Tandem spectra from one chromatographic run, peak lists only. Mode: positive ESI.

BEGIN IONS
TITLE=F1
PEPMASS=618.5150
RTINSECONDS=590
618.5131 82
616.4977 51
615.4877 69
575.4231 10
393.9768 10
362.2747 20
361.2690 100
359.2576 9
335.2554 10
335.2323 11
334.2369 16
333.2370 39
321.2460 10
319.2299 11
END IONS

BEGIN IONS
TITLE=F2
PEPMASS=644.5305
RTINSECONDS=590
644.5280 100
642.5119 21
641.4965 42
641.4393 10
640.4939 7
601.4808 9
391.2845 10
362.2701 24
361.2687 93
359.2512 12
321.2349 15
320.2256 8
319.2226 14
277.1003 8
END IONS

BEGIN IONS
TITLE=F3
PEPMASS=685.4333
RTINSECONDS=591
685.4339 100
683.5206 20
END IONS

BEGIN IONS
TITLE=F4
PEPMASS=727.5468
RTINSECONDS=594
727.5469 6
688.4463 2
687.4408 11
686.4363 46
685.4332 100
END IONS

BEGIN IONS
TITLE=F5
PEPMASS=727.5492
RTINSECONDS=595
727.5479 6
703.4464 1
688.4509 2
687.4420 12
686.4377 46
685.4342 100
685.2040 1
END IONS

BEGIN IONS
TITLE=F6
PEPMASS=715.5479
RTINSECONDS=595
715.5511 100
713.5209 4
589.4921 3
588.5357 4
377.2628 3
359.2544 2
349.2134 2
335.2175 9
335.1767 4
329.2137 3
325.2108 7
301.2093 3
289.1821 2
289.1039 3
END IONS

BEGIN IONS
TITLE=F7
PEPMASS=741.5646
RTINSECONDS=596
741.5601 100
739.5341 3
738.5646 3
738.3896 2
737.5798 3
685.4350 8
685.3857 2
674.5327 3
673.6217 2
369.2143 3
327.2281 10
325.2141 10
301.2146 2
184.0706 3
END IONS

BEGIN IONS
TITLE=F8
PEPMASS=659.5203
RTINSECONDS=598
659.5209 100
657.5016 39
656.4821 3
618.4789 10
617.4664 13
589.5303 5
589.4633 4
588.5231 8
377.2601 8
375.2496 5
373.2307 3
372.2204 4
371.2090 5
289.0983 5
END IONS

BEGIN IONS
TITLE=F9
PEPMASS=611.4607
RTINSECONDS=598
421.2371 10
359.2475 24
357.2327 16
350.2662 41
331.2210 12
330.2106 22
329.2076 100
328.2103 11
325.1946 8
284.2611 12
283.2640 48
270.9712 15
200.9518 36
135.0018 27
END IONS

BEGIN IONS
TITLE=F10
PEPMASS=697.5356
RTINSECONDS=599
697.5334 100
695.5693 2
695.5242 5
421.2328 4
419.3176 2
384.3361 3
383.3235 4
369.3358 4
361.2732 2
333.1649 2
327.1642 2
299.1904 2
219.9098 2
177.0889 2
END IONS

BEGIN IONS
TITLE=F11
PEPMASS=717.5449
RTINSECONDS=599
717.5455 100
715.5491 96
459.3444 7
374.2233 14
373.2314 12
336.2206 11
335.2195 28
335.1843 8
333.2010 5
304.1631 17
303.1554 36
263.1581 12
226.9525 10
189.0757 6
END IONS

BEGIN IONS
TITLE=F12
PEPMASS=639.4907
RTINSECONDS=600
639.4942 100
421.2271 6
383.2570 9
360.2453 7
359.2527 87
358.2244 7
357.2359 38
317.2093 11
312.2957 20
311.2919 70
284.2686 11
284.2239 7
283.2604 78
216.9275 7
END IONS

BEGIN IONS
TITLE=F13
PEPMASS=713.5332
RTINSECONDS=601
711.5735 3
375.2479 4
374.2377 5
373.2350 18
361.2676 5
331.1855 5
304.1596 17
303.1563 100
277.1805 6
263.1626 16
250.1538 4
249.1464 18
226.9494 4
189.0881 11
END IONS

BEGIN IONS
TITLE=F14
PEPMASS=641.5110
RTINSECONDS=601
641.5112 43
639.4943 48
639.3967 7
638.6151 3
365.1286 3
361.2672 12
360.2592 30
359.2540 100
317.2055 13
312.2926 8
311.2937 22
284.2616 5
283.2568 24
233.0718 5
END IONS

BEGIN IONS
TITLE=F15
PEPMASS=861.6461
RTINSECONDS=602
861.6394 100
859.6307 2
794.5821 3
739.5125 2
737.5168 2
737.3871 3
666.4674 5
602.4258 2
601.4167 7
542.4928 3
233.0751 4
198.1283 3
146.9808 5
146.9639 3
END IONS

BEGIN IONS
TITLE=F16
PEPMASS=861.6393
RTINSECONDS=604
861.6417 100
859.6430 5
858.6418 3
796.6022 2
737.5078 2
727.3188 2
725.5633 2
602.4305 7
601.4232 16
369.3509 2
267.1308 2
233.0730 4
158.9677 3
146.9807 8
END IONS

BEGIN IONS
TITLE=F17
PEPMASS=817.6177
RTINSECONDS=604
817.6133 100
815.6285 3
815.5617 2
685.4090 2
422.2400 7
421.2265 33
359.2619 2
321.1429 4
233.0773 2
226.9452 3
221.0497 3
184.0692 7
153.1422 4
146.9794 2
END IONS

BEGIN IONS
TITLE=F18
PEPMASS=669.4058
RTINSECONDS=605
667.5340 4
666.5126 4
603.4131 4
602.4203 18
602.3307 3
601.4150 56
369.3503 4
312.2934 4
311.2888 5
255.0564 5
234.0774 10
233.0742 100
175.1476 6
147.1076 3
END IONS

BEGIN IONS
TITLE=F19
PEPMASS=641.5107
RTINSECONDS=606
641.5090 94
639.4950 4
602.4279 1
599.4620 4
363.2857 2
361.2634 4
360.2569 21
359.2534 100
318.2112 2
317.2065 8
311.2951 4
283.2652 4
237.1460 4
233.0739 2
END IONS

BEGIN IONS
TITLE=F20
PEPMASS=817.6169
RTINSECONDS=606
817.6187 100
815.6098 3
815.5517 2
685.4474 2
615.4949 2
422.2319 5
421.2329 30
321.1402 3
311.2966 2
226.9509 3
221.0529 1
184.0758 7
158.9604 2
146.9800 2
END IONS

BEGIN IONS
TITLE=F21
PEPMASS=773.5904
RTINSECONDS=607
773.5879 100
771.5951 2
771.5216 3
771.4388 1
641.5269 2
641.5022 2
421.2355 1
359.2498 2
233.0713 1
226.9394 2
216.9288 1
185.0717 2
184.0733 24
184.0322 1
END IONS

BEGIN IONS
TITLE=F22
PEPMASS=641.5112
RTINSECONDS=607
641.5113 96
639.5083 2
600.4662 2
599.4663 3
363.2899 2
361.2702 8
360.2573 21
360.1994 2
359.2538 100
318.2107 2
317.2088 9
311.2944 3
283.2565 3
237.1467 3
END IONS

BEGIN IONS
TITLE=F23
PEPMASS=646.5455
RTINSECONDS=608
646.5434 61
644.5304 63
643.5233 100
601.4865 9
367.2610 18
367.2180 6
364.2926 20
363.2879 49
362.2773 31
361.2691 82
360.2548 23
359.2583 10
321.2377 7
319.2260 10
END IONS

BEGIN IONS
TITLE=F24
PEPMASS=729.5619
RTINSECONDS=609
729.5643 100
727.6108 1
727.5417 2
727.4948 2
726.5699 1
687.4496 4
686.4347 9
685.4396 17
685.2609 2
615.4949 2
543.4967 2
421.2413 2
233.0700 2
184.0730 2
END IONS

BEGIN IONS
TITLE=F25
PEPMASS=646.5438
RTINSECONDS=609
646.5463 50
644.5272 80
643.5257 100
603.4935 5
601.4767 6
367.2538 12
364.2916 6
363.2803 32
362.2706 21
361.2691 81
360.2603 8
359.2535 6
321.2410 7
319.2225 11
END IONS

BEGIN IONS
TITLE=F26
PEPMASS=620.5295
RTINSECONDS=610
620.5327 50
618.5130 71
617.5082 100
576.4698 6
575.4625 14
540.0012 14
363.2815 40
362.2747 41
361.2690 73
361.1732 6
360.2545 7
339.2256 6
335.2438 12
319.2141 7
END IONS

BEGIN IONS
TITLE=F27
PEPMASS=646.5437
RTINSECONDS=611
646.5457 35
644.5327 76
644.4357 12
643.5233 100
603.4868 7
601.4682 11
368.2660 7
367.2622 21
364.2894 7
363.2854 39
362.2764 32
361.2695 100
359.2539 8
319.2250 14
END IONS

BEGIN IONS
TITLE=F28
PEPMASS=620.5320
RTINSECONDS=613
620.5238 85
618.5116 98
617.5041 100
540.0092 17
539.9773 11
455.9894 11
393.9780 12
363.2836 51
362.2722 27
361.2720 69
343.2595 32
334.2413 14
333.2399 43
319.2159 13
END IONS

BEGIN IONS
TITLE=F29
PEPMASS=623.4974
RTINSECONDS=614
621.5297 6
620.5343 12
620.4827 8
558.0217 9
539.9986 13
477.9905 11
421.2263 10
413.9754 7
344.2612 25
343.2568 100
339.2271 7
303.2270 12
226.9388 8
216.9203 11
END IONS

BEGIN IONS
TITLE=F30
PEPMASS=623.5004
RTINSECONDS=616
620.5217 2
540.0064 5
478.0022 2
421.2260 3
393.9749 2
345.2638 4
344.2611 19
343.2592 100
303.2241 8
279.2292 3
226.9528 4
216.9238 3
209.1531 2
95.0860 2
END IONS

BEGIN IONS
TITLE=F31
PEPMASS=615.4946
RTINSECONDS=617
615.4997 95
421.2389 22
361.2655 36
359.2559 56
359.2176 25
358.2354 12
357.2442 60
335.2432 17
334.2547 17
333.2372 85
331.2216 100
319.2184 18
245.0706 16
216.9214 19
END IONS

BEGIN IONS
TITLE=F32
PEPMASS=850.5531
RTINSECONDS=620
847.6663 11
783.5580 48
782.5701 100
780.5563 25
724.4952 26
723.4952 61
721.4845 11
600.5162 16
599.4977 42
577.5193 18
226.9480 14
216.9269 14
169.0757 82
146.9816 97
END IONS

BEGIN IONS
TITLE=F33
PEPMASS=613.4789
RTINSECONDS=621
359.2484 6
358.2384 25
358.1606 2
357.2376 100
335.2565 4
331.2136 2
294.2081 2
293.2118 10
283.2639 3
275.1963 2
249.1073 24
247.0929 6
223.1345 2
135.0004 2
END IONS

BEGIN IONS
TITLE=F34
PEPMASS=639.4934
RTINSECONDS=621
639.5015 2
637.5080 2
361.2682 1
359.2488 7
358.2410 21
357.2375 100
335.2481 2
312.2944 2
311.2915 7
293.2025 6
284.2706 2
283.2606 9
275.1996 1
216.9259 1
END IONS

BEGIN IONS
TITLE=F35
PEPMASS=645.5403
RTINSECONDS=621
645.5363 100
643.5198 54
642.5135 54
642.4364 8
641.5131 6
603.4609 10
421.2285 6
365.1176 7
362.2734 9
362.2474 8
361.2677 47
360.2532 10
359.2451 7
319.2125 9
END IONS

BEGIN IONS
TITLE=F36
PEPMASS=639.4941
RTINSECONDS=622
639.5002 1
359.2538 7
358.2403 20
357.2371 100
335.2573 4
312.2994 2
311.2954 7
294.2144 2
293.2114 9
283.2623 6
275.1964 1
265.1805 1
223.1297 2
151.1090 1
END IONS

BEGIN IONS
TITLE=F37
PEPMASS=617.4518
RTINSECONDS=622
617.4554 23
615.5013 1
615.4420 1
369.3512 1
361.2722 1
359.2487 2
358.2413 5
357.2375 5
251.1107 2
250.1122 11
249.1090 100
247.0916 2
END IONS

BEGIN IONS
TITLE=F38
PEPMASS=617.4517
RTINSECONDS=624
617.4534 25
615.4867 2
361.2695 1
359.2613 1
358.2405 4
357.2422 3
333.2248 1
250.1119 12
249.1090 100
249.0202 1
247.0921 3
161.1314 1
158.9650 1
147.1183 1
END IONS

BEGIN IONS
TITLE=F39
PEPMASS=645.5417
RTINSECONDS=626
645.5354 66
643.5330 25
643.4841 14
642.5229 14
603.4989 7
421.2334 5
362.2674 9
361.2702 37
361.2173 5
359.2387 10
320.2331 5
280.1209 7
279.1205 100
279.0489 6
END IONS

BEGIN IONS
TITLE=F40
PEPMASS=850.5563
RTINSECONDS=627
784.5782 13
783.5703 33
783.4833 13
782.5657 71
780.5676 15
724.4894 17
723.4877 52
600.5147 19
599.4966 54
578.5261 14
577.5151 26
226.9494 17
169.0751 76
146.9803 100
END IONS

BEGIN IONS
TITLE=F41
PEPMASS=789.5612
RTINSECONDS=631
787.6221 11
786.6320 8
723.5764 21
722.5790 54
722.4647 6
721.5701 100
721.4497 11
721.3943 4
720.5695 9
719.5544 7
719.4955 6
354.2376 9
353.2304 62
184.0717 47
END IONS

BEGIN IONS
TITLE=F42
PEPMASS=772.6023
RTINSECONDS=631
769.6108 11
707.6428 7
706.6125 8
705.6119 34
705.5137 9
704.6234 100
701.5472 9
421.2370 9
362.9186 8
319.2056 7
233.0756 7
226.9539 48
184.0724 82
158.9656 11
END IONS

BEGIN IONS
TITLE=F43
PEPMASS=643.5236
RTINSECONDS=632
643.5233 72
641.5988 5
641.5217 33
641.4371 7
387.2762 15
362.2626 5
361.2646 10
360.2493 17
359.2543 100
358.2341 8
317.2077 14
279.1184 7
275.1304 5
158.9599 5
END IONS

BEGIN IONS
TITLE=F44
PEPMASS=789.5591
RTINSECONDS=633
787.6003 8
786.6376 14
723.5834 16
722.5767 57
722.5028 12
721.5726 100
721.4476 11
720.5466 7
719.5652 10
354.2233 11
353.2238 55
353.1562 7
185.0615 9
184.0717 53
END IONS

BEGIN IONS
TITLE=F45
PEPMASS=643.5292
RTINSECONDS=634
643.5266 71
641.5175 8
601.4755 5
543.4614 2
388.2879 3
387.2927 5
365.1431 4
361.2621 6
360.2570 26
359.2538 100
318.2151 3
317.2136 8
264.2760 3
237.1524 4
END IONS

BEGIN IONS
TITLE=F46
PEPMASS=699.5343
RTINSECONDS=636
699.5303 100
628.5352 6
422.2384 6
421.2210 9
332.2169 27
318.2030 11
317.2019 57
311.2917 5
233.0684 9
226.9532 38
216.9162 5
184.0718 12
158.9638 7
135.0023 7
END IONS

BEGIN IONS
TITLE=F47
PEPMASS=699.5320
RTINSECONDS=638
699.5331 100
697.5094 6
696.5528 9
630.4526 6
629.4544 7
365.1314 10
357.2334 6
333.2029 7
332.2195 33
318.2025 9
317.2081 24
226.9469 24
184.0733 13
158.9636 16
END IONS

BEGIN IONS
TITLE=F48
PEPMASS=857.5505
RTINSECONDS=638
855.6634 8
855.6061 7
723.5952 14
723.5322 8
722.5728 52
722.4488 10
721.5733 100
721.4204 6
719.5560 10
354.2308 9
353.2269 47
351.2139 6
226.9595 9
158.9676 6
END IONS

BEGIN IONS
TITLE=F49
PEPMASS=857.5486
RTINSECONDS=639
855.6801 12
855.6107 7
854.6439 8
853.6945 7
724.5897 5
723.5713 17
722.5808 44
721.5709 100
719.5433 5
587.5431 5
354.2321 10
353.2280 37
226.9582 6
135.0054 5
END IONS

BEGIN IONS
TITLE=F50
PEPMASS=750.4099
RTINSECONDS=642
750.4098 9
748.6063 5
747.5475 8
713.3888 8
712.3815 18
711.3843 65
711.2394 6
710.3787 58
709.3832 100
693.2607 5
616.5495 11
471.3342 5
421.2350 9
184.0760 11
END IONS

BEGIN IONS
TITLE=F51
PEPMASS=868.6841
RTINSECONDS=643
868.6823 100
866.6503 17
866.6072 13
865.6516 17
783.5705 6
782.5542 7
597.4442 6
270.9821 6
226.9521 17
200.9510 5
169.0757 12
158.9696 14
146.9797 9
146.9635 5
END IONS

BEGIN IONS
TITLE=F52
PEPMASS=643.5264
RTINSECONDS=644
643.5255 99
603.4924 12
601.4763 6
365.1327 8
362.2719 11
361.2685 64
361.1917 6
360.2591 19
360.1752 5
359.2543 100
319.2231 9
317.2172 13
317.1836 6
264.2651 10
END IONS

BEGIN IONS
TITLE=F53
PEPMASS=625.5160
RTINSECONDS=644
623.0325 8
622.0383 12
421.2388 6
421.1914 4
346.2817 10
345.2736 47
344.2621 32
343.2585 100
305.2489 4
303.2264 8
279.2253 4
254.1501 5
226.9461 4
216.9241 5
END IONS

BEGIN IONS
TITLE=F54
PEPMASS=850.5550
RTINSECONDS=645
850.5621 16
784.5781 18
783.5739 37
782.5703 75
724.4860 24
723.4914 39
723.4302 16
600.4968 24
599.4997 42
578.5200 20
577.5169 33
226.9484 12
169.0750 32
146.9796 100
END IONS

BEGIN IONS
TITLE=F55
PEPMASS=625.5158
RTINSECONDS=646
625.5151 3
623.0258 4
622.0211 11
621.9560 2
539.9447 2
421.2397 5
346.2730 6
345.2750 29
344.2645 25
343.2583 100
305.2526 3
303.2315 6
279.2265 3
209.1514 3
END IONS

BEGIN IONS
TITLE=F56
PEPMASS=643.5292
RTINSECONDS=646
643.5249 85
603.4849 10
543.4346 8
365.1394 6
362.2712 17
361.2707 75
361.1594 8
360.2627 20
359.2519 100
319.2204 8
317.2082 9
278.1690 7
247.1192 7
226.9534 6
END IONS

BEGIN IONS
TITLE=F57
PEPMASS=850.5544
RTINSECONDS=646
848.6332 11
784.5790 16
783.5455 24
782.5721 100
724.5076 17
723.4968 40
723.3994 11
600.5103 21
599.4980 42
578.5301 10
226.9507 12
226.9353 11
169.0771 18
146.9795 68
END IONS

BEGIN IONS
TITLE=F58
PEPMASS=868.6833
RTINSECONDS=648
868.6823 100
866.6299 5
865.6412 9
865.6042 7
799.5067 6
343.2712 4
317.2091 5
226.9538 10
226.9279 4
184.0636 4
169.0804 3
158.9659 9
146.9813 5
109.1024 4
END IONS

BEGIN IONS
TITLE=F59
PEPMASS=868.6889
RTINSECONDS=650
868.6864 100
866.6591 6
866.6115 4
865.6464 11
798.5961 3
573.5043 4
483.2333 4
343.2491 4
270.9868 4
226.9500 15
226.8998 4
158.9662 6
146.9808 4
146.9611 3
END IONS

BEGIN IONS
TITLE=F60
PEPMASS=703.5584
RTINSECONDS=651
703.5546 100
701.5402 47
419.2921 8
405.3170 6
365.1068 6
362.9304 5
321.2356 15
320.2007 5
319.2227 29
317.2045 24
227.9490 9
226.9500 65
184.0741 24
158.9621 14
END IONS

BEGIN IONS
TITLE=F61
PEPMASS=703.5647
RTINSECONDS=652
703.5623 100
701.5490 68
701.4352 12
419.3021 9
365.1192 6
321.2321 11
320.2151 7
319.2252 39
319.1815 7
318.2097 9
317.2051 25
226.9507 70
184.0702 31
158.9662 18
END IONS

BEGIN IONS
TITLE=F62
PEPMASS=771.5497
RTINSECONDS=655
769.6002 12
706.5936 13
705.5825 19
704.5586 41
703.5630 100
702.5417 18
702.4989 13
701.5452 52
421.2209 13
362.9351 13
319.2172 20
226.9503 68
184.0737 64
146.9836 12
END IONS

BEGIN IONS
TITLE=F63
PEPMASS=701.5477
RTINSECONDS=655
701.5480 100
421.2346 6
419.3110 3
405.3040 5
322.2506 3
321.2373 9
320.2265 9
319.2199 34
318.2150 5
317.2069 14
237.1556 4
226.9486 27
184.0741 12
158.9662 10
END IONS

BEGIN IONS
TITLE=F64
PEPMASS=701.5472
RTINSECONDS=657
701.5446 100
699.6919 5
421.1942 4
405.3152 5
405.2590 6
332.2263 4
321.2401 7
321.1451 6
320.2204 8
319.2231 50
317.2106 13
226.9517 44
184.0737 14
158.9666 5
END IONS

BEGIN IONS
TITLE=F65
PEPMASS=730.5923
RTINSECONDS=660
727.4040 7
686.4285 11
664.5935 7
663.6042 43
663.5327 15
662.6032 100
662.5106 9
661.5878 25
660.5828 60
660.5115 13
593.4528 8
421.2259 14
226.9424 9
184.0740 32
END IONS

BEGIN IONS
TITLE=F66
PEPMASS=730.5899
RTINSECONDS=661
728.5754 13
727.5540 13
664.6223 20
663.6035 54
662.6000 100
662.4189 9
661.6058 27
661.5663 34
661.4993 9
660.5906 74
421.2298 14
365.1562 13
184.0691 49
135.0075 17
END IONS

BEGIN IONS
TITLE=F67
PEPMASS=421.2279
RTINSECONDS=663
421.2275 100
323.1499 1
322.1453 16
322.1070 3
321.1393 96
321.0721 4
241.1740 2
222.0592 2
221.0532 61
203.0429 23
164.9947 2
146.9801 62
141.0841 6
120.9660 2
END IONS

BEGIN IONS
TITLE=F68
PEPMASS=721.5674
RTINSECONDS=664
721.5736 70
719.5492 17
718.5769 8
656.5955 3
421.2329 3
357.1980 4
354.2327 20
353.2274 100
353.1470 5
351.2166 15
349.2014 4
312.0325 3
226.9337 3
184.0754 3
END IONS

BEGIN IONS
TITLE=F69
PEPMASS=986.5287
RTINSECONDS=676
983.7700 12
850.6110 7
784.5699 15
783.5805 32
783.5535 35
782.5642 100
782.4690 13
780.5502 11
724.5034 13
723.4881 15
600.4799 8
599.4958 11
226.9453 14
146.9841 15
END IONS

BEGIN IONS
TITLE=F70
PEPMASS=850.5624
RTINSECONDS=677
784.5715 15
783.5749 45
783.4772 8
782.5784 100
782.4236 8
724.5047 23
723.4984 73
601.5215 8
600.5101 16
599.4989 26
577.5150 23
226.9564 9
169.0791 33
146.9800 73
END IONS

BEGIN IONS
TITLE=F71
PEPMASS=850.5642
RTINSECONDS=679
784.5763 16
783.5746 45
782.5701 100
724.5004 21
723.5036 55
721.4941 11
600.4872 11
599.5054 54
599.3917 12
578.5205 11
577.5267 42
226.9555 14
169.0808 19
146.9816 70
END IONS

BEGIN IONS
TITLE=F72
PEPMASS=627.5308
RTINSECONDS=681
494.2974 6
422.2559 7
421.2327 19
346.2726 37
345.2750 100
321.1245 7
305.2550 7
302.1120 5
301.1250 5
255.0193 5
226.9511 12
216.9231 12
177.0119 8
135.0047 10
END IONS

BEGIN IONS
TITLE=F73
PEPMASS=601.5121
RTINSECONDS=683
601.5189 15
347.2806 5
346.2767 22
346.2154 5
345.2697 100
317.2334 8
284.9576 5
279.2359 5
230.1376 5
226.9527 19
201.1134 5
124.0712 5
END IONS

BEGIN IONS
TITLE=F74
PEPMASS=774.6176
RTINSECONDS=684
708.6615 14
708.5889 9
707.6339 59
707.5266 14
706.6187 100
706.4742 10
703.5639 11
421.2232 13
405.2263 13
405.1999 15
227.9568 9
226.9484 32
184.0740 45
158.9661 11
END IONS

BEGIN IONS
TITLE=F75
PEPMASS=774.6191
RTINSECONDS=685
728.6005 5
728.5540 3
708.6398 19
707.6368 46
707.4902 5
706.6301 100
703.5665 6
421.2295 8
405.2336 8
377.1924 4
362.2540 4
227.9579 4
226.9489 13
184.0721 29
END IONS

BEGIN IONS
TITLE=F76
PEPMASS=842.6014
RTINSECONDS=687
708.6335 8
708.5769 7
707.6331 45
707.4915 7
706.6232 100
706.5254 15
705.5889 5
703.5516 6
430.9130 5
421.2347 5
226.9543 15
185.0772 5
184.0651 6
158.9635 7
END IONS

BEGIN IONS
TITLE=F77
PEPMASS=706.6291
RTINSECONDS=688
706.6335 100
704.5521 28
703.5635 39
703.4547 9
421.2330 10
365.1318 8
337.2035 10
335.2131 19
335.1811 18
321.2252 10
319.2276 11
226.9474 17
184.0733 24
158.9608 18
END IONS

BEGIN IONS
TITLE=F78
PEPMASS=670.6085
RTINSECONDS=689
670.6049 100
668.5829 7
668.3990 8
366.1277 6
345.2908 6
345.2534 9
313.2783 4
312.2865 23
312.2364 6
311.2937 26
305.1782 5
273.0905 4
226.9495 7
150.9791 4
END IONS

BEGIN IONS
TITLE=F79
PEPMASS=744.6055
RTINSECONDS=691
678.6332 15
677.6248 48
677.5519 14
676.6161 100
676.5047 15
675.6138 30
675.5342 15
674.6021 64
674.5470 24
421.2063 14
377.2571 10
270.9761 24
226.9433 16
134.9991 12
END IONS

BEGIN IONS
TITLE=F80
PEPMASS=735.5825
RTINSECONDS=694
735.5895 25
733.5514 18
671.6201 12
670.6181 48
421.2315 36
368.2491 13
367.2386 36
365.2373 10
365.2018 11
321.1447 10
249.1058 10
226.9454 13
211.0908 11
184.0733 100
END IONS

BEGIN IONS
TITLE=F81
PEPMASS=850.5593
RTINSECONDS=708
784.5748 16
783.5720 47
782.5634 100
782.4464 12
780.5403 12
725.5002 11
724.4863 21
723.4957 49
600.4980 26
599.5027 50
578.5220 16
577.5244 37
164.9907 10
146.9809 92
END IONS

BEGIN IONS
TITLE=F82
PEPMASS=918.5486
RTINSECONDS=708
851.6891 15
784.5724 17
783.5801 28
783.5179 20
782.5677 100
724.5117 17
723.4934 47
723.4018 9
600.4902 15
599.5002 33
577.5182 17
270.9756 9
226.9551 25
146.9845 40
END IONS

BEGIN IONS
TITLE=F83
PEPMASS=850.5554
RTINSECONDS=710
784.5584 14
783.5560 37
782.5633 100
782.4492 12
724.5063 16
723.4847 57
723.3813 12
600.5079 28
599.4958 48
578.5285 12
577.5121 23
226.9528 10
169.0765 26
146.9808 90
END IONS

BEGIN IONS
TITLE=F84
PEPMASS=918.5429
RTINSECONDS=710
915.6928 9
783.5687 39
783.4756 11
782.5690 100
781.5616 14
780.5458 10
724.5005 21
723.4894 30
600.4994 16
599.4942 25
577.5262 16
270.9692 10
226.9509 34
146.9814 72
END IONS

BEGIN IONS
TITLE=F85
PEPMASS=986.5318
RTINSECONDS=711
784.5743 20
783.5742 69
783.4483 14
782.5698 100
782.4346 9
725.5093 12
724.4919 10
723.4944 17
721.4541 8
600.4974 13
599.5023 15
577.5027 11
226.9413 15
146.9810 38
END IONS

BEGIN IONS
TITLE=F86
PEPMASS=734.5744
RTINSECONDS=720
734.5833 10
732.5649 10
732.5300 8
731.5734 15
422.2320 8
421.2285 30
366.2366 10
365.2240 22
364.2180 8
363.2015 22
363.1630 8
321.1420 9
226.9480 17
184.0734 100
END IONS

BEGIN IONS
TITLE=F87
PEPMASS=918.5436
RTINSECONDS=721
916.7374 24
915.7174 11
784.5825 14
783.5664 75
782.5623 100
782.4329 10
780.5480 15
724.4877 18
723.4899 59
600.4999 26
599.4775 38
577.5048 18
226.9457 22
146.9798 74
END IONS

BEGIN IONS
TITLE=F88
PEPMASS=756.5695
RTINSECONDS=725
697.4753 5
691.6362 5
690.6350 17
689.6277 7
688.6186 12
573.5004 5
573.4711 5
551.5081 5
551.4572 3
421.2391 3
321.1409 2
226.9487 4
184.0729 100
146.9801 17
END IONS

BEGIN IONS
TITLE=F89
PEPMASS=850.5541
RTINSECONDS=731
784.5701 12
783.5721 48
783.4330 8
782.5677 100
780.5463 9
724.4937 21
723.4904 50
723.4183 11
600.5047 20
599.5020 53
578.5198 11
577.5125 24
184.0720 7
146.9809 98
END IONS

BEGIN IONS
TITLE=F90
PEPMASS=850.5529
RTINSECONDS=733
784.5685 13
783.5679 48
783.4725 9
782.5690 95
725.5013 7
724.4937 24
723.4932 55
723.4201 14
600.5030 20
599.4998 51
578.5173 12
577.5203 21
226.9513 18
146.9810 100
END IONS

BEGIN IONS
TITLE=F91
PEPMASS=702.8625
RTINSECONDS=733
566.8994 2
498.8981 3
430.9134 12
362.9230 21
335.2154 3
294.9374 6
228.9546 1
227.9507 4
226.9507 100
185.0751 3
184.0732 36
158.9635 11
END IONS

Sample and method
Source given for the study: animalia
MS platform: maXis
Preparation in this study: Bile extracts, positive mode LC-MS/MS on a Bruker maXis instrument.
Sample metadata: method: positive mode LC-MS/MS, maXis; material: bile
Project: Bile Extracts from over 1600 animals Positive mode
